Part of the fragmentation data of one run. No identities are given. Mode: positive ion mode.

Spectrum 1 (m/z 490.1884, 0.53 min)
strong (> 15 %): m/z 120.0556; 166.0657; 264.1093; 292.1058; 293.1096; 310.1169
weak (≤ 15 %): m/z 127.0151; 132.0571; 143.0365; 178.0659; 244.0824; 246.0981; 265.1125; 311.1205

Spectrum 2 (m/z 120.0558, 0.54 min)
strong (> 15 %): m/z 77.0090; 91.0262; 95.0211; 103.0277; 104.0299; 105.0182; 120.0558
weak (≤ 15 %): m/z 65.0063; 78.0129; 92.0297; 93.0418; 102.0198; 118.0406

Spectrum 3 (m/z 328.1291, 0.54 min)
strong (> 15 %): m/z 120.0558; 132.0570; 166.0653; 264.1092; 292.1054
weak (≤ 15 %): m/z 103.0274; 121.0590; 131.0256; 161.0464; 162.0706; 178.0669; 194.0858; 246.0983; 310.1168

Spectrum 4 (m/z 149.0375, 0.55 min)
strong (> 15 %): m/z 77.0087; 79.0249; 84.0154; 91.0256; 95.0205; 103.0279; 105.0186
weak (≤ 15 %): m/z 78.0102; 92.0291; 93.0404; 104.0303; 118.0412; 120.0580; 122.0453

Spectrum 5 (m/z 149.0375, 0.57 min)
strong (> 15 %): m/z 77.0077; 84.0147; 91.0265; 95.0220; 103.0276; 105.0195
weak (≤ 15 %): m/z 70.0331; 79.0254; 92.0331; 104.0309; 118.0403

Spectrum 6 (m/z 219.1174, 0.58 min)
strong (> 15 %): m/z 86.0680; 130.0414; 132.0209; 132.0789; 157.0541; 158.0405; 173.1087
weak (≤ 15 %): m/z 72.0504; 84.0517; 91.0272; 110.0453; 120.0546; 128.0830; 175.0663

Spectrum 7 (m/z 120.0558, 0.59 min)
strong (> 15 %): m/z 77.0085; 91.0264; 95.0213; 103.0274; 105.0182; 120.0561
weak (≤ 15 %): m/z 78.0110; 92.0317; 93.0329; 102.0201; 104.0310; 105.0441; 118.0383

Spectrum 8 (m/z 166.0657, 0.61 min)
strong (> 15 %): m/z 103.0275; 120.0558
weak (≤ 15 %): m/z 77.0086; 79.0249; 91.0263; 93.0419; 95.0214; 104.0307; 105.0185; 121.0592

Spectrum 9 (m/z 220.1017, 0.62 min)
strong (> 15 %): m/z 86.0678; 90.0269; 95.0216; 97.9959; 124.0512; 132.0786; 142.0634; 184.0775; 202.0897
weak (≤ 15 %): m/z 69.9968; 85.0362; 96.0544; 130.0412; 158.0384

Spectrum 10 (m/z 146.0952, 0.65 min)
strong (> 15 %): m/z 83.0553; 100.0846; 128.0255
weak (≤ 15 %): m/z 84.0159; 101.0870; 129.0272

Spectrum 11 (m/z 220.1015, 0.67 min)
strong (> 15 %): m/z 69.9975; 85.0362; 86.0676; 90.0269; 95.0215; 96.0534; 97.9964; 120.0558; 124.0511; 142.0639; 184.0778; 202.0892
weak (≤ 15 %): m/z 67.0234; 113.0345

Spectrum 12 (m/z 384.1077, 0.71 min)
strong (> 15 %): m/z 136.0386; 162.0566; 234.0463; 252.0585
weak (≤ 15 %): m/z 188.0380; 192.0334; 206.0499; 253.0611; 384.1069

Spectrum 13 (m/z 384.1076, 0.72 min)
strong (> 15 %): m/z 162.0566; 234.0469; 252.0585
weak (≤ 15 %): m/z 136.0386; 188.0384; 192.0328; 206.0499; 253.0607

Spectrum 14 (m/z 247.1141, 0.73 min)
strong (> 15 %): m/z 86.0675; 88.0108; 97.9962; 109.9977; 113.0814; 132.0774; 141.0794; 156.0797; 166.0666; 201.1059
weak (≤ 15 %): m/z 84.0505; 96.0542; 116.0440; 120.0568

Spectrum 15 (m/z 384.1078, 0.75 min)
strong (> 15 %): m/z 136.0386; 162.0567; 188.0381; 234.0464; 252.0581
weak (≤ 15 %): m/z 192.0328; 206.0499; 253.0603

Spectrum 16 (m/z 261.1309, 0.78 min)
strong (> 15 %): m/z 70.0350; 84.0157; 86.0677; 102.0288; 132.0782; 197.1097
weak (≤ 15 %): m/z 84.0520; 85.0003; 87.0712; 112.0607; 129.0422; 152.0358; 158.0740; 168.0603

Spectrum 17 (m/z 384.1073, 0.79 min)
strong (> 15 %): m/z 136.0397; 162.0562; 188.0391; 192.0329; 234.0464; 252.0578
weak (≤ 15 %): m/z 70.0351; 120.0566; 189.0400; 206.0497; 253.0606; 254.0609; 264.1078; 301.1067

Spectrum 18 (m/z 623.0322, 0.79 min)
strong (> 15 %): m/z 393.9619; 455.9825; 475.9890; 477.9842; 540.0035; 558.0155; 623.0312
weak (≤ 15 %): m/z 289.9322; 331.9433; 351.9511; 353.9468; 413.9701; 415.9648; 541.0061

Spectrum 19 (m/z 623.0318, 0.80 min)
strong (> 15 %): m/z 393.9634; 455.9818; 477.9858; 540.0042; 558.0137; 623.0312
weak (≤ 15 %): m/z 289.9308; 331.9441; 351.9496; 353.9477; 413.9732; 415.9651; 475.9902; 541.0057

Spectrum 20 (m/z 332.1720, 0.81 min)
strong (> 15 %): m/z 72.0500; 84.0155; 86.0677; 102.0279; 116.0445; 130.0257; 132.0775; 155.0601; 173.1085; 175.0530; 185.1450; 187.0884; 201.0698; 215.1223

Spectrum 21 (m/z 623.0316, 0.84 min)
strong (> 15 %): m/z 393.9635; 475.9895; 477.9850; 540.0038; 558.0144; 623.0317
weak (≤ 15 %): m/z 289.9311; 331.9454; 351.9508; 353.9471; 413.9699; 415.9657; 455.9833; 541.0060

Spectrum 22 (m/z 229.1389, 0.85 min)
strong (> 15 %): m/z 70.0341; 84.9997; 86.0674; 116.0451
weak (≤ 15 %): m/z 69.0390; 84.0520; 110.0457; 229.1384

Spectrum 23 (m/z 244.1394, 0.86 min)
strong (> 15 %): m/z 84.9997; 185.0624
weak (≤ 15 %): m/z 83.0195; 84.0514; 86.0035; 144.0786; 244.1394

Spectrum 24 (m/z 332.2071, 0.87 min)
strong (> 15 %): m/z 72.0500; 86.0679; 129.0795; 143.0950; 144.0431; 162.0550; 185.1456
weak (≤ 15 %): m/z 84.0152; 84.0519; 102.0274; 183.0918; 186.1050; 201.1059; 219.1169

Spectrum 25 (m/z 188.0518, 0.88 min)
strong (> 15 %): m/z 91.0264; 115.0287; 117.0331; 118.0399; 142.0422; 143.0501; 144.0577; 146.0375
weak (≤ 15 %): m/z 116.0340; 119.0437; 147.0413; 155.0387; 170.0395

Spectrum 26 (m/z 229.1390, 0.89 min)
strong (> 15 %): m/z 70.0341; 72.0504; 86.0677; 116.0452
weak (≤ 15 %): m/z 69.0385; 71.0361; 84.0511; 85.0005; 110.0429; 117.0484; 129.0789; 132.0783; 156.0594; 229.1382

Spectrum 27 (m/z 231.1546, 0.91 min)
strong (> 15 %): m/z 72.0504; 86.0676; 116.0452
weak (≤ 15 %): m/z 70.0342; 84.9996; 87.0704; 132.0785

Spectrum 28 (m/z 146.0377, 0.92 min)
strong (> 15 %): m/z 91.0261; 115.0285; 117.0324; 118.0398; 143.0501; 144.0569
weak (≤ 15 %): m/z 65.0066; 89.0104; 90.0180; 92.0309; 116.0318; 119.0416; 128.0259; 146.0383

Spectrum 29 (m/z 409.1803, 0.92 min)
strong (> 15 %): m/z 146.0377; 188.0519
weak (≤ 15 %): m/z 144.0580; 159.0707; 189.0552; 205.0799

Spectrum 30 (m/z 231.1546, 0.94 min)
strong (> 15 %): m/z 70.0345; 72.0503; 86.0676; 116.0452
weak (≤ 15 %): m/z 84.0157; 84.0521; 84.9993; 87.0713; 117.0470; 118.0609

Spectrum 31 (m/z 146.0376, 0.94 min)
strong (> 15 %): m/z 91.0260; 115.0293; 117.0320; 118.0397; 143.0502; 144.0577
weak (≤ 15 %): m/z 89.0103; 90.0182; 92.0291; 116.0348; 119.0429; 127.0303; 128.0275; 129.0306

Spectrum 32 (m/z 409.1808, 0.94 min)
strong (> 15 %): m/z 146.0377; 188.0520
weak (≤ 15 %): m/z 144.0580; 147.0407; 159.0706; 189.0552; 205.0797

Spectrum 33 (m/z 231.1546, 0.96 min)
strong (> 15 %): m/z 70.0340; 86.0678; 116.0448
weak (≤ 15 %): m/z 72.0500; 84.9989; 110.0448; 117.0483; 138.0688

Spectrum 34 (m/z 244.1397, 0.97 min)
strong (> 15 %): m/z 84.9997; 169.0689; 184.0937
weak (≤ 15 %): m/z 83.0199; 84.0162; 130.0415; 144.0782; 154.0412; 155.0489; 156.0582; 168.0596; 185.0616; 185.0958; 244.1375

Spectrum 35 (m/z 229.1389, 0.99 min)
strong (> 15 %): m/z 70.0342; 86.0678; 116.0451

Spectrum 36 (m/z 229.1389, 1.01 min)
strong (> 15 %): m/z 70.0343; 86.0679; 116.0450
weak (≤ 15 %): m/z 196.0907

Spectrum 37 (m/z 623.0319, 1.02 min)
strong (> 15 %): m/z 393.9631; 475.9898; 477.9848; 540.0035; 558.0140; 623.0309
weak (≤ 15 %): m/z 289.9307; 331.9446; 351.9501; 413.9690; 415.9666; 455.9839; 541.0066

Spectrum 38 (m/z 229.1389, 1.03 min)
strong (> 15 %): m/z 70.0343; 86.0674; 116.0449
weak (≤ 15 %): m/z 117.0490; 196.0899

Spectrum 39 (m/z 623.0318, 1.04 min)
strong (> 15 %): m/z 393.9637; 475.9893; 477.9837; 540.0038; 558.0140; 623.0316
weak (≤ 15 %): m/z 289.9303; 331.9437; 351.9502; 413.9702; 415.9676; 455.9828; 457.9799; 541.0050

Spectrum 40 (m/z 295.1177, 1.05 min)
strong (> 15 %): m/z 84.0156; 120.0557; 136.0388; 166.0657
weak (≤ 15 %): m/z 86.0677; 102.0287; 103.0269; 121.0583; 131.0242; 137.0392; 144.0425; 165.0346; 186.0732; 231.0967

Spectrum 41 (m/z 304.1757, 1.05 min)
strong (> 15 %): m/z 74.0294; 86.0677; 100.0479; 127.0621; 132.0776; 145.0751; 173.0730; 185.1475; 197.1103; 233.1345
weak (≤ 15 %): m/z 72.0507; 110.0364; 129.0771; 187.1259

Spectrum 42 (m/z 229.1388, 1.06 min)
strong (> 15 %): m/z 70.0341; 86.0682; 116.0454
weak (≤ 15 %): m/z 72.0504; 84.0516; 117.0495

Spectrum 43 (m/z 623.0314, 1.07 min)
strong (> 15 %): m/z 393.9636; 475.9890; 477.9860; 540.0036; 558.0141; 623.0316
weak (≤ 15 %): m/z 289.9308; 331.9448; 351.9508; 413.9709; 415.9645; 455.9835; 457.9804; 541.0087

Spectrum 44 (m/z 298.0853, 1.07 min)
strong (> 15 %): m/z 86.0672; 116.0449; 136.0384
weak (≤ 15 %): m/z 70.0339; 84.0145; 120.0556; 121.0588; 137.0415; 157.1143; 187.0881

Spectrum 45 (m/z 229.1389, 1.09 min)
strong (> 15 %): m/z 70.0342; 72.0503; 86.0671; 116.0455
weak (≤ 15 %): m/z 71.0369; 84.0521; 84.9308; 84.9994; 87.0746; 97.9408; 110.0464; 117.0508; 130.0411

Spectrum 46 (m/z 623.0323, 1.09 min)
strong (> 15 %): m/z 393.9639; 455.9825; 475.9879; 477.9856; 540.0038; 558.0159; 623.0301
weak (≤ 15 %): m/z 289.9308; 331.9436; 351.9512; 413.9699; 415.9660; 457.9781; 541.0049

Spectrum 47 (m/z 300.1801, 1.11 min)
strong (> 15 %): m/z 70.0344; 86.0676; 116.0446; 136.0381; 187.0897
weak (≤ 15 %): m/z 84.0512; 87.0707; 110.0440; 119.0123; 129.0782; 137.0417; 157.1130; 158.1158; 201.1045

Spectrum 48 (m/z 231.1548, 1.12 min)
strong (> 15 %): m/z 70.0344; 72.0503; 86.0677; 116.0453
weak (≤ 15 %): m/z 69.0384; 73.0539; 84.9986; 87.0722; 110.0460; 132.0779; 166.0398; 175.0703

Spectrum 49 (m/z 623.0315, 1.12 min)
strong (> 15 %): m/z 393.9634; 455.9828; 475.9901; 477.9855; 540.0038; 558.0153; 623.0322
weak (≤ 15 %): m/z 331.9443; 351.9501; 353.9481; 413.9690; 415.9686; 457.9803; 541.0074

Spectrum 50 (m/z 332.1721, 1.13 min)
strong (> 15 %): m/z 74.0295; 84.0151; 86.0678; 102.0283; 116.0458; 130.0633; 132.0821; 142.1010; 173.0716; 187.1252; 197.1108; 243.1166
weak (≤ 15 %): m/z 112.0522; 201.0708

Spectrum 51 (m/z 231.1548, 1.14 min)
strong (> 15 %): m/z 70.0353; 72.0502; 86.0679; 116.0451
weak (≤ 15 %): m/z 132.0787

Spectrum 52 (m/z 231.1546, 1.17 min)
strong (> 15 %): m/z 72.0502; 86.0675; 116.0447
weak (≤ 15 %): m/z 70.0355; 73.0539; 132.0780

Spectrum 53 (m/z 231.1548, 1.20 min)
strong (> 15 %): m/z 72.0505; 86.0679; 116.0455
weak (≤ 15 %): m/z 70.0342; 73.0553; 87.0707; 132.0770

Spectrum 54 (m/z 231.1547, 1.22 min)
strong (> 15 %): m/z 72.0497; 86.0677; 116.0457
weak (≤ 15 %): m/z 70.0339; 73.0534; 110.0456; 132.0792

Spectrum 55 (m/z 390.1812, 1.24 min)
strong (> 15 %): m/z 84.0160; 86.0692; 102.0278; 132.0778; 144.0435; 167.0600; 195.0594; 213.0682; 230.1232; 231.0814; 243.1172; 307.1552; 309.1678; 355.1795

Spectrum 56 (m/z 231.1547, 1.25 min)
strong (> 15 %): m/z 72.0504; 86.0678; 116.0466
weak (≤ 15 %): m/z 68.0192; 70.0336; 71.0386; 97.0485; 110.0454; 115.0570; 117.0434; 127.0071; 132.0765; 160.9957; 211.1004

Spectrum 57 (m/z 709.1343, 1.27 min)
strong (> 15 %): m/z 86.0678; 622.0290
weak (≤ 15 %): m/z 367.1865; 623.0300; 624.0369

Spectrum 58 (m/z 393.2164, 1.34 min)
strong (> 15 %): m/z 116.0453; 150.0698; 182.0973; 198.0949; 210.0960; 212.1141; 216.1071; 230.1233; 258.1202; 307.1538; 309.1699; 310.1752; 339.1833; 355.1757

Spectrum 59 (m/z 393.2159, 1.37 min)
strong (> 15 %): m/z 116.0448; 136.0524; 150.0694; 164.0869; 180.0834; 182.0952; 198.0933; 210.0957; 212.1108; 216.1068; 230.1231; 307.1543; 309.1696; 339.1791

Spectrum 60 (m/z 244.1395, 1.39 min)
strong (> 15 %): m/z 84.9998; 185.0636
weak (≤ 15 %): m/z 83.0194; 84.0505; 86.0037; 86.0683; 101.0332; 144.0813; 201.0842; 244.1384

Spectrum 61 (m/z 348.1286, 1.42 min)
strong (> 15 %): m/z 91.0262; 119.0231; 126.0009; 127.0071; 183.0741; 185.0789; 217.0635; 245.0595; 304.1361
weak (≤ 15 %): m/z 120.9859; 127.9976; 162.0560; 186.0831; 246.0641

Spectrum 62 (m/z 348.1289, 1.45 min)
strong (> 15 %): m/z 86.0696; 119.0247; 126.0005; 127.0095; 185.0784; 217.0610; 245.0587; 304.1379
weak (≤ 15 %): m/z 91.0262; 183.0761; 186.0829; 187.0730; 246.0629; 307.3174

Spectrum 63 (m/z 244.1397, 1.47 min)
strong (> 15 %): m/z 83.0202; 84.9995
weak (≤ 15 %): m/z 86.0032; 101.0330; 144.0791; 185.0609; 244.1383

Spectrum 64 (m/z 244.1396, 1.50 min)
strong (> 15 %): m/z 83.0200; 84.9996
weak (≤ 15 %): m/z 86.0031; 101.0330; 144.0786; 185.0619; 244.1384

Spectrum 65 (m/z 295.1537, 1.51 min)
strong (> 15 %): m/z 91.0262; 119.0239; 120.0561; 136.0524
weak (≤ 15 %): m/z 121.0401; 130.0422; 137.0547; 144.0783; 147.0418; 156.0574; 166.0669; 180.0858; 186.0742; 189.0538

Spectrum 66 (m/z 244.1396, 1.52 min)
strong (> 15 %): m/z 83.0197; 84.9994
weak (≤ 15 %): m/z 86.0025; 101.0327; 144.0783; 185.0612; 244.1407

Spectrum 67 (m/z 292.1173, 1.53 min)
strong (> 15 %): m/z 136.0523; 144.0582; 146.0367; 188.0519
weak (≤ 15 %): m/z 91.0269; 118.0408; 119.0232; 120.0534; 130.0408; 132.0569; 147.0378; 159.0703; 170.0401; 189.0559

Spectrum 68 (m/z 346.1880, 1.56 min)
strong (> 15 %): m/z 72.0504; 84.0153; 86.0677; 102.0278; 126.0007; 127.0083; 144.0424; 162.0548; 183.0941; 185.0786; 199.1612; 201.1069; 229.1022; 245.0593

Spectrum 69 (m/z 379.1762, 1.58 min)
strong (> 15 %): m/z 70.0346; 112.0609; 136.0394
weak (≤ 15 %): m/z 71.0382; 113.0637; 120.0563; 144.0423; 164.0882; 171.0509; 188.0790; 212.1118; 230.1222; 268.0910; 295.1511

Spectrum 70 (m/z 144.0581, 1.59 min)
strong (> 15 %): m/z 91.0260; 115.0279; 117.0316; 128.0253; 129.0297; 144.0572
weak (≤ 15 %): m/z 77.0072; 90.0194; 102.0181; 103.0277; 116.0333; 118.0485; 127.0297; 142.0418

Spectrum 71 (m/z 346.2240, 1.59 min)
strong (> 15 %): m/z 86.0676; 144.0439; 162.0549; 183.0728; 185.0801; 199.1642; 229.1051; 245.0598
weak (≤ 15 %): m/z 87.0712; 91.0286; 126.0011; 127.0100; 129.0788; 183.0918

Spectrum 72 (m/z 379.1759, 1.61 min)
strong (> 15 %): m/z 70.0342; 112.0607; 136.0381
weak (≤ 15 %): m/z 110.0449; 113.0629; 137.0394; 144.0430; 188.0742; 189.0746; 196.1187; 231.1268; 268.0885; 295.1529; 379.1744

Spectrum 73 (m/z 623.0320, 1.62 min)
strong (> 15 %): m/z 455.9824; 475.9893; 477.9850; 540.0037; 558.0144; 623.0310
weak (≤ 15 %): m/z 289.9310; 331.9449; 351.9486; 393.9635; 413.9708; 415.9649; 457.9814; 541.0069

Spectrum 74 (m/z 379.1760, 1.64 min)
strong (> 15 %): m/z 70.0342; 112.0610; 136.0391
weak (≤ 15 %): m/z 71.0390; 113.0634; 137.0417; 188.0759; 268.0928; 379.1727

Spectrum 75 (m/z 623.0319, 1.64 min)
strong (> 15 %): m/z 455.9818; 477.9851; 540.0037; 558.0141; 623.0314
weak (≤ 15 %): m/z 289.9304; 331.9438; 351.9510; 353.9483; 393.9638; 413.9703; 415.9666; 475.9897; 541.0066

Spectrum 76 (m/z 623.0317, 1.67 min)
strong (> 15 %): m/z 475.9895; 477.9850; 540.0041; 558.0145; 623.0323
weak (≤ 15 %): m/z 289.9304; 331.9446; 351.9511; 393.9636; 413.9702; 415.9665; 455.9828; 457.9782; 541.0057

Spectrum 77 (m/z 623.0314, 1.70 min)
strong (> 15 %): m/z 393.9641; 455.9825; 475.9901; 477.9843; 540.0043; 558.0151; 623.0315
weak (≤ 15 %): m/z 289.9327; 331.9435; 351.9514; 413.9703; 415.9668; 457.9787; 541.0076

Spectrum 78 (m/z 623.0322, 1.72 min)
strong (> 15 %): m/z 393.9636; 475.9887; 477.9847; 540.0031; 558.0144; 623.0315
weak (≤ 15 %): m/z 289.9327; 331.9427; 351.9499; 413.9702; 415.9662; 455.9835; 478.9867; 541.0053

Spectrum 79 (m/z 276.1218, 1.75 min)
strong (> 15 %): m/z 144.0581; 146.0376; 170.0394; 188.0520
weak (≤ 15 %): m/z 105.0437; 118.0411; 130.0401; 132.0588; 142.0408; 147.0404; 159.0698; 189.0547; 205.0782

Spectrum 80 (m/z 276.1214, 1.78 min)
strong (> 15 %): m/z 144.0595; 146.0374; 159.0707; 188.0513
weak (≤ 15 %): m/z 118.0398; 120.0556; 130.0416; 132.0562; 143.0479; 147.0393; 170.0411; 189.0531; 205.0788; 230.1110

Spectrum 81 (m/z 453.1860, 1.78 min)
strong (> 15 %): m/z 84.0161; 130.0259; 137.9971; 154.0287; 217.0646
weak (≤ 15 %): m/z 88.0120; 120.9732; 131.0281; 200.0362; 257.0780; 267.0466; 296.0860; 324.0839; 342.0941

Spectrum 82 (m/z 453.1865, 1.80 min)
strong (> 15 %): m/z 84.0152; 88.0109; 130.0257; 217.0658
weak (≤ 15 %): m/z 102.0285; 120.9688; 138.0000; 154.0278; 171.0559; 179.0226; 183.0662; 200.0571; 201.0776; 342.0935

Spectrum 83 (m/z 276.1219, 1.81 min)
strong (> 15 %): m/z 144.0589; 146.0385; 188.0524
weak (≤ 15 %): m/z 84.0525; 110.0458; 118.0399; 120.0568; 130.0390; 132.0563; 142.0427; 159.0701; 170.0392; 189.0595; 205.0787

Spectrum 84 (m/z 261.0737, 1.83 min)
strong (> 15 %): m/z 142.0427; 170.0401; 188.0519
weak (≤ 15 %): m/z 145.0543; 171.0422

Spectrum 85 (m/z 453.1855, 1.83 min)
strong (> 15 %): m/z 130.0260; 217.0655
weak (≤ 15 %): m/z 88.0125; 137.9981; 154.0247; 171.0587; 179.0208; 199.0546; 201.0784; 215.0702; 267.0524; 296.0838; 324.0828; 325.1473

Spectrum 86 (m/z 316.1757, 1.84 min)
strong (> 15 %): m/z 86.0675; 116.0457; 173.1084
weak (≤ 15 %): m/z 70.0356; 87.0710; 128.0814; 156.0556; 159.0594; 159.0996; 174.1093; 185.0868; 219.1190; 237.1166; 243.0595

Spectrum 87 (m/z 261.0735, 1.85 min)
strong (> 15 %): m/z 142.0426; 170.0395; 188.0521
weak (≤ 15 %): m/z 115.0293; 118.0399; 145.0540; 171.0440

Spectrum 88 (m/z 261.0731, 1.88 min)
strong (> 15 %): m/z 142.0433; 170.0398; 188.0519
weak (≤ 15 %): m/z 115.0277; 143.0450; 145.0531; 171.0446

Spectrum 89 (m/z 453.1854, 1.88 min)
strong (> 15 %): m/z 130.0263; 138.0006; 154.0297; 217.0650; 268.1556
weak (≤ 15 %): m/z 88.0094; 116.0434; 120.9715; 131.0292; 171.0541; 200.0385; 213.1058; 267.0486; 347.0968

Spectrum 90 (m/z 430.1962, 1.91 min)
strong (> 15 %): m/z 309.1151; 310.1195; 327.1279; 328.1285; 386.2033
weak (≤ 15 %): m/z 86.0675; 124.9942; 127.0100; 157.1115; 185.1100; 311.1088; 325.1099; 368.1964; 387.2033

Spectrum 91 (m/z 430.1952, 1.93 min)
strong (> 15 %): m/z 309.1178; 310.1196; 327.1275; 386.2047
weak (≤ 15 %): m/z 86.0682; 116.0457; 120.0537; 127.0080; 129.0787; 227.0884; 291.1036; 328.1313; 343.1225; 387.2044

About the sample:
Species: Suillus umbonatus
Instrument: impact HD
Extract: methanol
Material: mushroom fruiting body tissue
Setting: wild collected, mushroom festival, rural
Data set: Mount Pisgah Mushrooms 2019 Samples
Accession: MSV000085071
